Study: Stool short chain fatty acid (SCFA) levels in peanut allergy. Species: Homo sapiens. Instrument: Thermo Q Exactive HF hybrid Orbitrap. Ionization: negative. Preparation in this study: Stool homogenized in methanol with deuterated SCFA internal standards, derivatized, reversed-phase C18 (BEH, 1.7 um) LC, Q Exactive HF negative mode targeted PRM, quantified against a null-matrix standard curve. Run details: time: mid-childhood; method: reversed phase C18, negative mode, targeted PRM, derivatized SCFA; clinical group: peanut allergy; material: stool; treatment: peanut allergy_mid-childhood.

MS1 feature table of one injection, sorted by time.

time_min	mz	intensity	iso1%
10.47	230.9885	8.8e3	-
10.47	361.0140	8.7e3	-
10.47	169.0076	8.4e3	-
10.48	212.9967	1.1e4	-
10.48	392.0052	9.1e3	-
10.48	287.0164	9.1e3	-
10.48	393.0562	8.7e3	-
10.48	442.8948	8.4e3	-
10.48	234.9120	6.9e3	-
10.48	396.9950	6.6e3	-
10.48	235.9906	1.8e4	-
10.48	265.8903	9.8e3	-
10.48	407.0155	8.7e3	-
10.48	481.0301	7.3e3	-
10.48	443.8661	7.2e3	-
10.48	405.0010	7.2e3	-
10.48	242.8748	7.0e3	-
10.48	446.9069	8.3e3	-
10.49	317.2338	9.9e3	-
10.49	342.9840	9.8e3	-
10.49	236.9793	8.0e3	-
10.49	499.0044	7.8e3	-
10.49	153.8678	9.5e3	-
10.49	329.0435	9.5e3	-
10.49	234.9343	7.8e3	-
10.49	485.0255	6.7e3	-
10.50	311.8339	1.2e4	-
10.50	187.9415	7.8e3	-
10.50	407.0356	8.2e3	-
10.50	251.0150	7.9e3	-
10.50	330.8998	7.4e3	-
10.51	247.0203	9.7e3	-
10.51	261.0163	8.5e3	-
10.51	242.9897	7.3e3	-
10.51	443.0533	7.1e3	-
10.51	271.0379	8.4e3	-
10.51	159.8932	8.0e3	-
10.51	166.0139	7.2e3	-
10.52	174.9980	8.9e3	-
10.52	212.9980	8.8e3	-
10.52	345.0386	8.2e3	-
10.52	174.9146	7.4e3	-
10.53	289.1063	1.0e4	-
10.53	406.0210	8.4e3	-
10.53	281.0422	7.8e3	-
10.53	282.9540	7.6e3	-
10.53	459.0279	7.9e3	-
10.53	322.8874	6.9e3	-
10.53	221.1184	1.0e4	-
10.53	397.0509	7.3e3	-
10.53	235.0037	7.1e3	-
10.53	166.0504	6.7e3	-
10.54	409.0511	7.9e3	-
10.54	279.0266	7.6e3	-
10.54	196.9840	7.2e3	-
10.54	344.0073	1.0e4	-
10.54	237.9250	8.7e3	-
10.54	229.8744	8.5e3	-
10.55	361.0129	8.5e3	-
10.55	329.0231	9.6e3	-
10.55	264.9348	8.1e3	-
10.55	257.0221	7.7e3	-
10.55	425.0064	7.7e3	-
10.55	213.1040	7.4e3	-
10.56	396.8918	1.0e4	-
10.56	352.9887	8.3e3	-
10.56	234.9837	1.2e4	-
10.56	306.9823	1.0e4	-
10.56	193.9264	8.7e3	-
10.56	230.9891	7.0e3	-
10.56	313.0324	9.5e3	-
10.56	426.9832	7.4e3	-
10.57	234.9120	8.9e3	-
10.57	446.9068	8.3e3	-
10.57	152.9962	9.7e3	-
10.57	285.0371	8.6e3	-
10.58	235.9906	1.8e4	-
10.58	344.9957	1.7e4	-
10.58	308.9167	9.7e3	-
10.58	237.9250	8.9e3	-
10.58	458.9901	8.2e3	-
10.58	270.9816	7.7e3	-
10.59	220.9843	2.0e4	-
10.59	362.9705	1.1e4	-
10.59	331.0388	9.9e3	-
10.59	229.8744	9.1e3	-
10.60	270.0889	1.8e4	-
10.60	248.9795	9.4e3	-
10.60	153.8678	8.4e3	-
10.60	305.1189	2.8e4	-
10.60	290.1979	2.1e4	-
10.60	172.8297	9.0e3	-
10.60	365.0446	8.9e3	-
10.60	407.0357	8.4e3	-
10.60	188.8873	7.8e3	-
10.60	217.0093	7.2e3	-
10.60	289.0081	8.4e3	-
10.60	224.9958	7.5e3	-
10.61	304.9152	9.0e3	-
10.61	301.0279	8.1e3	-
10.61	374.0145	8.1e3	-
10.61	242.9896	8.3e3	-
10.61	282.9501	7.6e3	-
10.62	258.9813	1.6e4	-
10.62	174.9982	1.3e4	-
10.62	296.8907	1.0e4	-
10.62	327.0282	8.4e3	-
10.62	286.9923	7.4e3	-
10.62	297.0476	3.4e4	-
10.62	178.9933	2.3e4	-
10.62	315.0642	9.5e3	-
10.63	315.0584	3.2e4	-
10.63	344.0072	9.7e3	-
10.63	457.0325	9.3e3	-
10.63	442.8947	8.9e3	-
10.63	405.0011	1.1e4	-
10.63	409.0511	8.9e3	-
10.63	346.9983	7.6e3	-
10.63	327.1808	6.8e3	-
10.63	235.8609	1.7e4	-
10.63	308.9167	8.0e3	-
10.64	397.0509	8.7e3	-
10.64	261.0162	7.8e3	-
10.64	261.8928	7.3e3	-
10.64	174.9143	6.8e3	-
10.64	322.9776	9.7e3	-
10.64	368.9794	8.7e3	-
10.64	459.0281	8.3e3	-
10.65	298.0968	1.7e4	-
10.65	385.0146	1.1e4	-
10.65	323.0337	7.6e3	-
10.65	195.0047	1.3e4	-
10.65	212.9979	9.4e3	-
10.65	216.9929	8.7e3	-
10.66	365.0449	1.0e4	-
10.66	426.9829	1.0e4	-
10.66	251.0150	7.9e3	-
10.66	155.8734	7.7e3	-
10.66	313.0325	7.7e3	-
10.67	331.0388	1.0e4	-
10.67	479.0166	7.3e3	-
10.67	409.0310	8.5e3	-
10.67	196.9467	7.9e3	-
10.67	257.0256	7.9e3	-
10.67	299.0169	7.5e3	-
10.68	281.0055	1.1e4	-
10.68	360.9937	1.0e4	-
10.68	396.9950	7.5e3	-
10.68	185.0273	9.9e3	-
10.68	203.0135	8.5e3	-
10.68	413.0421	7.5e3	-
10.69	208.1058	1.0e4	-
10.69	232.9353	1.0e4	-
10.69	153.8678	8.8e3	-
10.69	361.0500	8.6e3	-
10.69	493.0136	8.6e3	-
10.69	190.9484	8.3e3	-
10.69	443.8659	7.9e3	-
10.70	403.2345	1.3e4	-
10.70	319.0188	1.3e4	-
10.70	281.0059	1.2e4	-
10.70	356.9798	9.2e3	-
10.70	375.0292	7.5e3	-
10.70	166.0139	7.4e3	-
10.70	259.8563	6.9e3	-
10.70	319.0805	1.1e4	-
10.70	174.9144	7.4e3	-
10.70	372.9748	9.3e3	-
10.70	308.9168	9.0e3	-
10.70	229.8744	8.8e3	-
10.70	279.0267	7.9e3	-
10.70	293.0034	7.9e3	-
10.70	234.9120	7.6e3	-
10.70	407.0357	7.5e3	-
10.71	335.0542	9.0e3	-
10.71	255.1514	2.6e4	-
10.71	235.8621	1.7e4	-
10.71	218.0570	9.3e3	-
10.71	343.8676	8.6e3	-
10.71	162.0190	8.2e3	-
10.71	323.0337	8.0e3	-
10.71	499.0045	8.0e3	-
10.72	226.9115	9.5e3	-
10.72	356.8313	7.6e3	-
10.72	229.0094	2.7e4	-
10.72	229.1447	2.0e4	-
10.72	306.9824	9.6e3	-
10.72	463.0399	8.2e3	-
10.73	212.9980	8.9e3	-
10.73	396.8918	1.1e4	-
10.73	459.0280	8.9e3	-
10.73	297.0373	8.6e3	-
10.73	224.9988	1.1e4	-
10.73	330.8999	8.1e3	-
10.74	409.0312	1.1e4	-
10.74	287.1223	1.1e4	-
10.74	381.0361	9.8e3	-
10.74	409.0512	9.0e3	-
10.74	311.8340	8.3e3	-
10.74	214.9936	2.6e4	-
10.74	239.0146	8.9e3	-
10.74	193.9264	8.4e3	-
10.75	424.0116	1.1e4	-
10.75	299.0171	1.0e4	-
10.75	425.0063	9.6e3	-
10.75	282.9502	9.5e3	-
10.75	235.9906	1.7e4	-
10.75	342.9841	1.6e4	-
10.75	254.9900	9.5e3	-
10.75	230.9090	7.3e3	-
10.76	216.9929	9.8e3	-
10.76	366.9840	9.0e3	-
10.76	436.1019	1.5e4	-
10.76	343.8677	8.2e3	-
10.77	315.1817	1.6e4	-
10.77	289.0080	9.8e3	-
10.77	226.9116	9.2e3	-
10.77	172.8297	8.5e3	-
10.77	446.9068	8.0e3	-
10.77	285.0372	7.6e3	-
10.77	245.0015	9.0e3	-
10.77	260.0048	8.8e3	-
10.77	293.0035	1.2e4	-
10.77	463.0400	8.2e3	-
10.77	265.8903	7.5e3	-
10.78	308.9168	9.6e3	-
10.78	282.9816	9.2e3	-
10.78	356.8313	9.0e3	-
10.78	461.0252	8.2e3	-
10.78	245.0050	1.1e4	-
10.78	344.0072	9.2e3	-
10.78	327.0282	8.9e3	-
10.78	442.8947	8.4e3	-
10.79	232.9352	9.5e3	-
10.79	409.0512	9.3e3	-
10.79	361.0499	8.3e3	-
10.79	315.0642	9.6e3	-
10.79	235.0202	9.6e3	-
10.79	258.9163	9.6e3	-
10.79	377.0451	7.8e3	-
10.80	333.1360	1.0e4	-
10.80	227.0112	1.0e4	-
10.80	282.9501	8.7e3	-
10.80	352.9889	8.3e3	-
10.80	482.2055	2.7e4	-
10.80	174.9982	1.1e4	-
10.80	299.0169	1.0e4	-
10.80	449.0439	9.9e3	-
10.80	166.0139	8.0e3	-
10.80	174.9144	6.7e3	-
10.80	235.8614	1.6e4	-
10.81	266.1517	3.3e4	-
10.81	186.9984	8.7e3	-
10.81	162.9982	8.6e3	-
10.81	187.0184	8.2e3	-
10.81	212.9966	7.0e3	-
10.81	267.1442	1.3e4	-
10.81	247.0202	9.9e3	-
10.81	290.9874	8.4e3	-
10.81	359.0341	7.7e3	-
10.82	236.9793	1.0e4	-
10.82	446.9068	9.0e3	-
10.82	292.0111	1.1e4	-
10.82	172.8297	9.1e3	-
10.82	393.0562	8.4e3	-
10.83	254.8924	2.0e4	-
10.83	343.0801	1.2e4	-
10.83	228.9030	8.9e3	-
10.83	196.9840	7.2e3	-
10.83	334.9941	1.4e4	-
10.83	457.0326	9.4e3	-
10.83	224.9956	7.9e3	-
10.83	357.0360	7.5e3	-
10.84	403.2345	1.3e4	-
10.84	273.9188	8.8e3	-
10.84	185.1179	8.7e3	-
10.84	256.8898	1.4e4	-
10.84	306.9989	9.9e3	-
10.84	279.0266	9.5e3	-
10.84	207.0049	8.4e3	-
10.84	237.9250	7.6e3	-
10.85	235.8630	1.6e4	-
10.85	368.9796	8.9e3	-
10.85	265.8904	8.0e3	-
10.85	351.1245	2.2e4	-
10.85	443.0531	8.8e3	-
10.85	261.0162	7.8e3	-
10.86	305.1188	1.6e4	-
10.86	343.8677	1.1e4	-
10.86	379.0047	9.3e3	-
10.86	212.9955	9.0e3	-
10.86	459.0482	8.4e3	-
10.86	282.9501	7.7e3	-
10.86	242.9896	7.4e3	-
10.86	289.0082	9.6e3	-
10.86	198.9225	9.1e3	-
10.86	311.8340	8.8e3	-
10.86	297.0371	7.9e3	-
10.87	285.0011	1.3e4	-
10.87	329.2339	1.3e4	-
10.87	187.1336	1.1e4	-
10.87	377.0449	9.2e3	-
10.87	199.8993	8.6e3	-
10.87	324.1398	1.1e4	-
10.87	212.9966	1.1e4	-
10.87	278.1342	9.6e3	-
10.87	294.9538	1.0e4	-
10.87	185.0274	9.1e3	-
10.87	193.9264	8.7e3	-
10.88	425.0263	1.1e4	-
10.88	236.9992	9.3e3	-
10.88	361.0500	9.9e3	-
10.88	366.9841	9.0e3	-
10.88	298.0016	8.2e3	-
10.89	485.0052	9.4e3	-
10.89	482.2054	2.4e4	-
10.89	248.9964	9.8e3	-
10.89	264.9349	9.3e3	-
10.90	459.0280	9.9e3	-
10.90	479.0162	8.7e3	-
10.90	229.8744	8.2e3	-
10.90	234.9837	7.8e3	-
10.90	499.0210	7.5e3	-
10.90	153.9325	9.1e3	-
10.90	317.8308	7.4e3	-
10.91	310.9776	1.0e4	-
10.91	319.0230	9.6e3	-
10.91	343.8677	9.1e3	-
10.91	459.0481	1.0e4	-
10.91	407.0356	8.5e3	-
10.91	261.8928	8.3e3	-
10.91	160.8920	7.3e3	-
10.92	324.9893	8.0e3	-
10.92	403.2344	1.6e4	-
10.92	293.0034	9.2e3	-
10.92	327.1807	7.8e3	-
10.93	495.0093	7.0e3	-
10.93	258.9813	9.1e3	-
10.93	442.8948	8.4e3	-
10.94	314.9889	2.6e4	-
10.94	174.9981	1.0e4	-
10.94	381.0358	9.1e3	-
10.94	162.0190	8.8e3	-
10.94	359.0344	8.6e3	-
10.94	377.0450	7.6e3	-
10.94	448.9877	7.0e3	-
10.95	282.9502	8.8e3	-
10.95	499.0046	7.9e3	-
10.95	198.9226	7.7e3	-
10.95	254.9900	7.6e3	-
10.95	297.0476	1.1e4	-
10.95	315.0585	1.1e4	-
10.95	352.9889	9.5e3	-
10.95	457.0325	8.7e3	-
10.95	224.9957	8.5e3	-
10.96	361.0640	1.6e4	-
10.96	242.0340	1.3e4	-
10.96	330.8998	7.8e3	-
10.96	447.0479	8.4e3	-
10.96	397.0674	7.8e3	-
10.97	409.0511	9.0e3	-
10.97	234.7616	1.1e4	-
10.98	277.8771	9.7e3	-
10.98	299.0171	8.5e3	-
10.98	331.0592	7.7e3	-
